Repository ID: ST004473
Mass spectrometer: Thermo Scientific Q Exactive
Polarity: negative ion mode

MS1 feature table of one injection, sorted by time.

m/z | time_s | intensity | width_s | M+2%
156.001 | 447 | 1.0e5 | 118 | -
158.127 | 447 | 7.9e4 | 98 | -
329.085 | 447 | 6.7e4 | 7 | -
256.851 | 447 | 6.0e4 | 23 | -
95.010 | 447 | 5.4e4 | 50 | -
266.089 | 447 | 3.9e4 | 7 | -
106.041 | 448 | 3.2e5 | 36 | -
199.170 | 448 | 3.0e5 | 360 | -
198.892 | 448 | 1.1e5 | 29 | -
134.036 | 448 | 9.3e4 | 67 | -
261.067 | 448 | 8.0e4 | 29 | -
200.889 | 448 | 7.2e4 | 33 | -
144.111 | 448 | 6.7e4 | 172 | -
240.882 | 448 | 4.4e4 | 47 | -
132.057 | 448 | 4.3e4 | 20 | -
107.036 | 448 | 4.2e4 | 35 | -
96.977 | 450 | 1.2e5 | 67 | -
91.031 | 450 | 1.1e5 | 9 | -
151.062 | 450 | 4.0e4 | 35 | -
85.999 | 451 | 1.4e5 | 122 | -
156.998 | 454 | 7.1e4 | 120 | -
134.973 | 454 | 4.6e4 | 63 | -
304.857 | 456 | 4.4e4 | 45 | -
238.885 | 457 | 7.1e4 | 47 | -
156.005 | 457 | 5.0e4 | 91 | -
176.002 | 458 | 1.1e5 | 13 | -
390.294 | 458 | 5.2e4 | 98 | -
126.905 | 460 | 3.4e5 | 6 | -
113.055 | 460 | 8.6e4 | 122 | -
140.963 | 461 | 1.1e5 | 31 | -
94.951 | 461 | 5.5e4 | 47 | -
97.004 | 463 | 1.1e5 | 10 | -
114.031 | 463 | 1.0e5 | 10 | -
214.995 | 463 | 7.0e4 | 10 | -
231.135 | 463 | 6.1e4 | 13 | -
115.070 | 464 | 1.6e5 | 369 | -
239.040 | 464 | 4.0e4 | 9 | -
185.043 | 466 | 1.2e5 | 12 | -
89.051 | 466 | 5.3e4 | 32 | -
92.063 | 466 | 3.9e4 | 26 | -
145.050 | 467 | 6.2e4 | 23 | -
156.965 | 469 | 6.6e4 | 61 | -
180.926 | 470 | 1.5e5 | 49 | -
313.098 | 470 | 7.3e4 | 10 | -
182.923 | 470 | 4.5e4 | 52 | -
141.070 | 472 | 1.3e5 | 36 | -
359.152 | 473 | 1.0e5 | 12 | -
246.898 | 473 | 9.1e4 | 70 | -
307.112 | 475 | 9.7e4 | 12 | -
286.891 | 475 | 6.0e4 | 47 | -
235.072 | 476 | 8.0e4 | 12 | -
281.108 | 476 | 5.2e4 | 18 | -
141.071 | 477 | 1.1e5 | 22 | -
222.937 | 477 | 7.2e4 | 71 | -
244.109 | 477 | 4.3e4 | 9 | -
232.979 | 477 | 4.1e4 | 81 | -
210.041 | 479 | 4.4e4 | 15 | -
151.061 | 479 | 4.0e4 | 9 | -
188.939 | 480 | 9.3e4 | 54 | -
94.951 | 482 | 4.4e4 | 23 | -
145.971 | 482 | 3.9e4 | 58 | -
163.082 | 483 | 4.9e4 | 21 | -
262.929 | 483 | 4.7e4 | 52 | -
100.986 | 486 | 4.1e4 | 61 | -
141.070 | 489 | 1.4e5 | 10 | -
140.964 | 492 | 1.3e5 | 19 | -
218.006 | 494 | 1.2e5 | 33 | -
259.113 | 494 | 9.4e4 | 14 | -
151.026 | 494 | 8.7e4 | 13 | -
194.046 | 496 | 1.2e5 | 11 | -
298.044 | 496 | 9.4e4 | 10 | -
186.103 | 496 | 7.7e4 | 117 | -
364.124 | 496 | 7.5e4 | 11 | -
321.081 | 496 | 6.7e4 | 10 | -
302.060 | 496 | 5.3e4 | 10 | -
156.991 | 498 | 4.4e5 | 84 | -
88.040 | 498 | 3.6e5 | 11 | -
322.077 | 498 | 3.0e5 | 10 | -
303.081 | 498 | 2.5e5 | 9 | -
276.062 | 498 | 2.4e5 | 10 | 29
240.085 | 498 | 2.3e5 | 11 | -
322.088 | 498 | 1.7e5 | 13 | -
219.101 | 498 | 1.6e5 | 9 | -
244.100 | 498 | 1.2e5 | 10 | -
445.200 | 498 | 1.0e5 | 6 | -
153.103 | 498 | 9.6e4 | 10 | -
459.196 | 498 | 9.0e4 | 9 | -
382.110 | 498 | 7.2e4 | 11 | -
318.029 | 498 | 5.7e4 | 10 | -
320.026 | 498 | 5.3e4 | 11 | -
346.050 | 498 | 5.2e4 | 13 | -
262.067 | 498 | 4.9e4 | 10 | -
132.045 | 498 | 4.1e4 | 22 | -
392.069 | 498 | 3.9e4 | 7 | -
236.992 | 499 | 7.3e4 | 70 | -
344.070 | 499 | 5.1e4 | 11 | -
219.002 | 499 | 4.0e4 | 11 | -
176.984 | 501 | 1.1e5 | 22 | -
181.073 | 502 | 1.6e5 | 9 | -
127.001 | 505 | 1.4e5 | 111 | -
336.136 | 505 | 7.5e4 | 16 | -
140.963 | 506 | 1.7e5 | 23 | -
305.018 | 506 | 5.6e4 | 13 | -
139.015 | 509 | 6.7e4 | 19 | -
159.015 | 509 | 6.3e4 | 54 | -
240.964 | 509 | 5.5e4 | 20 | -
280.957 | 509 | 4.2e4 | 39 | -
204.971 | 511 | 2.1e5 | 49 | -
228.932 | 511 | 1.5e5 | 51 | -
270.942 | 511 | 9.8e4 | 49 | -
283.029 | 511 | 5.1e4 | 26 | -
294.904 | 511 | 4.9e4 | 16 | -
152.996 | 512 | 3.7e5 | 10 | -
143.991 | 512 | 1.1e5 | 52 | -
256.996 | 512 | 7.5e4 | 29 | -
101.981 | 512 | 6.2e4 | 59 | -
286.974 | 512 | 5.0e4 | 46 | -
162.960 | 514 | 1.7e5 | 59 | -
246.981 | 514 | 1.0e5 | 48 | -
90.971 | 514 | 8.7e4 | 51 | -
123.989 | 514 | 6.9e4 | 75 | -
151.061 | 515 | 5.6e4 | 73 | -
141.071 | 516 | 1.7e5 | 27 | -
160.062 | 516 | 1.4e5 | 18 | -
331.029 | 516 | 5.4e4 | 7 | -
180.067 | 516 | 5.1e4 | 37 | -
117.929 | 516 | 3.9e4 | 53 | -
225.064 | 518 | 2.7e5 | 16 | -
203.174 | 518 | 1.6e5 | 17 | -
307.067 | 518 | 1.1e5 | 11 | -
161.036 | 518 | 7.4e4 | 97 | -
158.989 | 518 | 4.6e4 | 37 | -
283.023 | 518 | 4.4e4 | 20 | -
213.015 | 518 | 4.1e4 | 38 | -
135.971 | 519 | 1.5e5 | 102 | -
72.009 | 519 | 1.3e5 | 7 | -
288.060 | 519 | 7.8e4 | 15 | -
155.071 | 519 | 6.9e4 | 28 | -
429.154 | 519 | 6.3e4 | 13 | -
263.038 | 519 | 6.2e4 | 14 | -
197.020 | 519 | 5.2e4 | 50 | -
98.949 | 519 | 4.7e4 | 35 | -
147.066 | 519 | 4.1e4 | 11 | -
250.981 | 519 | 4.0e4 | 15 | -
285.086 | 521 | 3.9e5 | 17 | -
253.033 | 521 | 1.9e5 | 27 | -
143.071 | 521 | 1.9e5 | 137 | -
157.087 | 521 | 1.7e5 | 271 | -
140.963 | 521 | 1.7e5 | 18 | -
261.041 | 521 | 1.6e5 | 15 | -
165.143 | 521 | 1.6e5 | 18 | -
164.049 | 521 | 9.3e4 | 7 | -
127.040 | 521 | 9.0e4 | 124 | -
159.092 | 521 | 9.0e4 | 11 | -
145.050 | 521 | 8.9e4 | 46 | -
412.125 | 521 | 8.0e4 | 13 | -
147.031 | 521 | 6.6e4 | 21 | -
157.077 | 521 | 6.4e4 | 17 | -
407.172 | 521 | 4.1e4 | 7 | -
119.050 | 522 | 3.8e5 | 15 | -
249.049 | 522 | 3.3e5 | 23 | -
142.066 | 522 | 3.0e5 | 14 | -
118.066 | 522 | 2.9e5 | 15 | -
134.866 | 522 | 1.8e5 | 38 | -
74.024 | 522 | 1.7e5 | 26 | -
280.050 | 522 | 1.3e5 | 21 | -
262.049 | 522 | 1.2e5 | 15 | -
484.102 | 522 | 7.8e4 | 11 | -
385.070 | 522 | 7.6e4 | 11 | -
299.070 | 522 | 7.0e4 | 11 | -
185.118 | 522 | 6.7e4 | 169 | -
379.044 | 522 | 6.3e4 | 10 | -
158.939 | 522 | 5.7e4 | 11 | -
239.059 | 522 | 5.5e4 | 20 | -
163.064 | 522 | 5.1e4 | 18 | -
486.098 | 522 | 4.6e4 | 8 | -
173.118 | 522 | 4.0e4 | 33 | -
552.144 | 522 | 3.9e4 | 7 | -
260.059 | 524 | 3.8e5 | 13 | -
105.989 | 524 | 3.5e5 | 125 | -
329.151 | 524 | 2.9e5 | 11 | -
222.030 | 524 | 2.9e5 | 18 | -
390.144 | 524 | 2.3e5 | 11 | -
368.162 | 524 | 1.9e5 | 11 | -
204.079 | 524 | 1.2e5 | 14 | -
136.863 | 524 | 1.2e5 | 20 | -
224.027 | 524 | 9.2e4 | 20 | -
86.025 | 524 | 7.8e4 | 117 | -
232.069 | 524 | 7.5e4 | 47 | -
130.066 | 524 | 6.4e4 | 15 | -
338.037 | 524 | 5.6e4 | 13 | -
278.000 | 524 | 5.5e4 | 26 | -
219.077 | 524 | 5.5e4 | 18 | -
282.008 | 524 | 5.2e4 | 20 | -
120.057 | 524 | 5.1e4 | 30 | -
141.056 | 524 | 4.9e4 | 35 | -
120.987 | 524 | 4.9e4 | 105 | -
123.056 | 524 | 4.7e4 | 13 | -
89.926 | 524 | 4.3e4 | 11 | -
322.061 | 525 | 3.0e5 | 18 | -
306.083 | 525 | 2.1e5 | 23 | -
72.009 | 525 | 1.9e5 | 14 | -
130.051 | 525 | 1.9e5 | 20 | -
280.012 | 525 | 1.7e5 | 17 | -
130.060 | 525 | 1.6e5 | 118 | -
146.061 | 525 | 1.3e5 | 17 | -
391.125 | 525 | 1.1e5 | 13 | -
328.078 | 525 | 9.6e4 | 21 | -
550.149 | 525 | 7.9e4 | 10 | -
205.050 | 525 | 7.1e4 | 13 | -
457.097 | 525 | 6.9e4 | 18 | -
344.026 | 525 | 6.9e4 | 15 | -
302.107 | 525 | 6.5e4 | 14 | -
433.135 | 525 | 6.2e4 | 11 | -
385.108 | 525 | 5.7e4 | 11 | -
262.023 | 525 | 5.5e4 | 10 | -
160.936 | 525 | 4.7e4 | 13 | -
577.204 | 525 | 4.2e4 | 10 | -
78.919 | 525 | 4.0e4 | 105 | -
132.868 | 526 | 4.3e5 | 38 | -
134.865 | 526 | 3.0e5 | 21 | -
112.986 | 526 | 2.8e5 | 117 | -
146.046 | 526 | 2.6e5 | 8 | -
125.900 | 526 | 2.5e5 | 23 | -
125.899 | 526 | 2.3e5 | 20 | -
248.054 | 526 | 2.0e5 | 21 | -
582.199 | 526 | 2.0e5 | 11 | -
164.096 | 526 | 1.5e5 | 7 | -
164.048 | 526 | 1.5e5 | 13 | -
169.087 | 526 | 1.5e5 | 225 | -
127.897 | 526 | 9.9e4 | 23 | -
92.975 | 526 | 6.5e4 | 51 | -
449.084 | 526 | 6.0e4 | 14 | -
588.219 | 526 | 5.9e4 | 14 | -
97.029 | 526 | 4.5e4 | 31 | -
116.934 | 526 | 3.9e4 | 11 | -
102.020 | 528 | 1.0e5 | 20 | -
238.040 | 528 | 9.5e4 | 23 | -
167.079 | 528 | 8.7e4 | 17 | -
114.936 | 528 | 6.0e4 | 21 | -
411.141 | 528 | 5.8e4 | 18 | -
172.142 | 528 | 5.5e4 | 122 | -
341.031 | 528 | 5.0e4 | 18 | -
467.110 | 528 | 4.6e4 | 8 | -
158.939 | 528 | 4.5e4 | 11 | -
147.946 | 528 | 4.5e4 | 23 | -
136.862 | 528 | 4.1e4 | 43 | -
205.071 | 528 | 3.9e4 | 10 | -
310.029 | 529 | 1.0e5 | 26 | -
114.020 | 529 | 8.0e4 | 124 | -
147.102 | 529 | 7.1e4 | 14 | -
166.081 | 529 | 5.8e4 | 26 | -
362.054 | 529 | 5.5e4 | 26 | -
130.034 | 529 | 5.2e4 | 120 | -
202.987 | 529 | 4.0e4 | 51 | -
286.067 | 531 | 1.8e5 | 21 | -
141.070 | 531 | 1.7e5 | 7 | -
189.070 | 531 | 1.1e5 | 10 | -
235.974 | 531 | 6.4e4 | 46 | -
200.174 | 531 | 5.2e4 | 117 | -
388.087 | 531 | 4.8e4 | 13 | -
121.072 | 531 | 4.2e4 | 85 | -
126.905 | 532 | 4.1e5 | 85 | -
93.046 | 532 | 1.6e5 | 11 | -
183.005 | 532 | 9.1e4 | 120 | -
233.057 | 532 | 7.9e4 | 14 | -
148.952 | 532 | 6.1e4 | 115 | -
165.019 | 532 | 4.1e4 | 21 | -
327.995 | 532 | 4.0e4 | 13 | -
137.036 | 533 | 2.6e5 | 14 | -
117.056 | 533 | 9.7e4 | 103 | -
95.025 | 533 | 9.5e4 | 277 | -
299.006 | 533 | 6.7e4 | 21 | -
260.083 | 533 | 6.6e4 | 21 | -
202.991 | 533 | 4.6e4 | 9 | -
216.901 | 533 | 4.3e4 | 41 | -
106.041 | 535 | 3.7e5 | 13 | -
117.075 | 535 | 7.6e4 | 124 | -
352.039 | 535 | 5.8e4 | 23 | -
376.000 | 535 | 5.2e4 | 16 | -
107.036 | 535 | 4.7e4 | 13 | -
175.995 | 535 | 4.2e4 | 10 | -
203.030 | 535 | 4.2e4 | 23 | -
165.056 | 535 | 3.9e4 | 35 | -
167.065 | 536 | 3.6e5 | 207 | -
141.071 | 536 | 1.7e5 | 7 | -
223.020 | 536 | 1.5e5 | 24 | -
283.029 | 538 | 5.9e4 | 13 | -
182.988 | 538 | 4.0e4 | 9 | -
156.991 | 539 | 4.7e5 | 108 | -
228.932 | 539 | 1.0e5 | 11 | -
246.981 | 539 | 1.0e5 | 18 | -
94.005 | 539 | 8.9e4 | 117 | -
176.983 | 539 | 7.5e4 | 16 | -
256.996 | 539 | 6.8e4 | 23 | -
270.942 | 539 | 6.4e4 | 17 | -
188.939 | 541 | 7.6e4 | 13 | -
222.937 | 541 | 4.3e4 | 13 | -
242.078 | 542 | 3.3e5 | 10 | -
207.077 | 542 | 7.6e4 | 17 | -
190.051 | 542 | 6.2e4 | 17 | -
126.020 | 542 | 5.1e4 | 17 | -
110.036 | 542 | 4.3e4 | 17 | -
163.040 | 542 | 3.9e4 | 14 | -
164.004 | 543 | 2.5e5 | 8 | -
171.103 | 543 | 2.0e5 | 243 | -
131.042 | 543 | 1.7e5 | 7 | -
141.070 | 543 | 1.6e5 | 28 | -
162.056 | 543 | 5.0e4 | 45 | -
302.099 | 543 | 4.7e4 | 10 | -
276.044 | 545 | 1.2e5 | 18 | -
269.248 | 545 | 1.0e5 | 21 | -
411.107 | 545 | 9.5e4 | 10 | -
215.129 | 545 | 7.0e4 | 10 | -
295.166 | 545 | 6.1e4 | 14 | -
199.134 | 545 | 6.0e4 | 11 | -
310.042 | 545 | 5.4e4 | 15 | -
174.954 | 545 | 4.4e4 | 14 | -
272.099 | 546 | 4.3e5 | 17 | -
317.102 | 546 | 1.8e5 | 13 | -
317.148 | 546 | 1.8e5 | 11 | -
284.268 | 546 | 1.7e5 | 48 | -
246.028 | 546 | 1.5e5 | 14 | -
294.094 | 546 | 1.2e5 | 17 | -
389.128 | 546 | 1.1e5 | 15 | -
358.113 | 546 | 6.9e4 | 11 | -
319.097 | 546 | 6.8e4 | 11 | -
250.111 | 546 | 6.2e4 | 6 | -
188.046 | 548 | 2.8e5 | 18 | -
252.083 | 548 | 2.4e5 | 15 | -
448.196 | 548 | 1.8e5 | 11 | -
343.172 | 548 | 1.5e5 | 11 | -
120.016 | 548 | 1.0e5 | 22 | -
138.987 | 548 | 9.9e4 | 15 | -
199.055 | 548 | 9.4e4 | 37 | -
126.020 | 548 | 8.5e4 | 17 | -
328.069 | 548 | 7.8e4 | 8 | -
381.115 | 548 | 7.3e4 | 8 | -
89.926 | 548 | 6.0e4 | 11 | -
459.125 | 548 | 4.6e4 | 7 | -
430.223 | 548 | 4.4e4 | 10 | -
179.038 | 549 | 4.0e5 | 182 | -
214.070 | 549 | 2.9e5 | 17 | -
246.066 | 549 | 2.7e5 | 15 | -
281.248 | 549 | 2.5e5 | 24 | -
113.061 | 549 | 2.1e5 | 18 | -
317.140 | 549 | 1.5e5 | 10 | -
323.156 | 549 | 1.3e5 | 11 | -
325.184 | 549 | 1.2e5 | 20 | -
122.022 | 549 | 1.1e5 | 17 | -
190.043 | 549 | 1.0e5 | 15 | -
318.055 | 549 | 8.5e4 | 20 | -
299.138 | 549 | 8.4e4 | 10 | -
450.191 | 549 | 7.5e4 | 8 | -
173.082 | 549 | 7.0e4 | 30 | -
354.102 | 549 | 6.3e4 | 7 | -
399.142 | 549 | 5.8e4 | 8 | -
357.109 | 550 | 2.4e5 | 15 | -
227.202 | 550 | 2.2e5 | 264 | -
215.065 | 550 | 2.0e5 | 24 | -
253.217 | 550 | 1.6e5 | 28 | -
228.064 | 550 | 1.5e5 | 18 | -
359.150 | 550 | 1.5e5 | 13 | -
265.148 | 550 | 1.0e5 | 18 | -
120.020 | 550 | 8.4e4 | 17 | -
183.102 | 550 | 8.3e4 | 87 | -
365.167 | 550 | 8.2e4 | 10 | -
121.014 | 550 | 7.4e4 | 18 | -
274.097 | 550 | 7.0e4 | 14 | -
248.024 | 550 | 6.1e4 | 8 | -
204.055 | 552 | 2.1e5 | 17 | -
417.322 | 552 | 1.5e5 | 17 | -
150.002 | 552 | 1.2e5 | 263 | -
268.122 | 552 | 1.1e5 | 14 | -
307.047 | 552 | 7.9e4 | 11 | -
370.080 | 552 | 5.7e4 | 13 | -
165.041 | 552 | 5.4e4 | 45 | -
232.979 | 552 | 5.0e4 | 25 | -
421.227 | 552 | 4.6e4 | 13 | -
211.992 | 552 | 4.3e4 | 11 | -
248.057 | 552 | 3.9e4 | 11 | -
243.062 | 553 | 8.2e4 | 11 | -
145.050 | 553 | 8.0e4 | 32 | -
254.221 | 553 | 6.7e4 | 8 | -
250.145 | 553 | 6.3e4 | 27 | -
181.054 | 553 | 4.8e4 | 11 | -
104.034 | 553 | 4.2e4 | 38 | -
273.100 | 553 | 4.0e4 | 22 | -
102.064 | 553 | 4.0e4 | 7 | -
131.042 | 555 | 2.1e5 | 13 | -
126.056 | 555 | 4.9e4 | 10 | -
190.026 | 555 | 4.3e4 | 38 | -
108.045 | 555 | 4.2e4 | 8 | -
227.075 | 555 | 4.0e4 | 15 | -
221.093 | 556 | 1.1e5 | 10 | -
218.093 | 556 | 8.4e4 | 64 | -
235.953 | 556 | 5.9e4 | 21 | -
116.080 | 556 | 4.3e4 | 40 | -
78.919 | 556 | 4.3e4 | 20 | -
164.005 | 557 | 6.3e4 | 7 | -
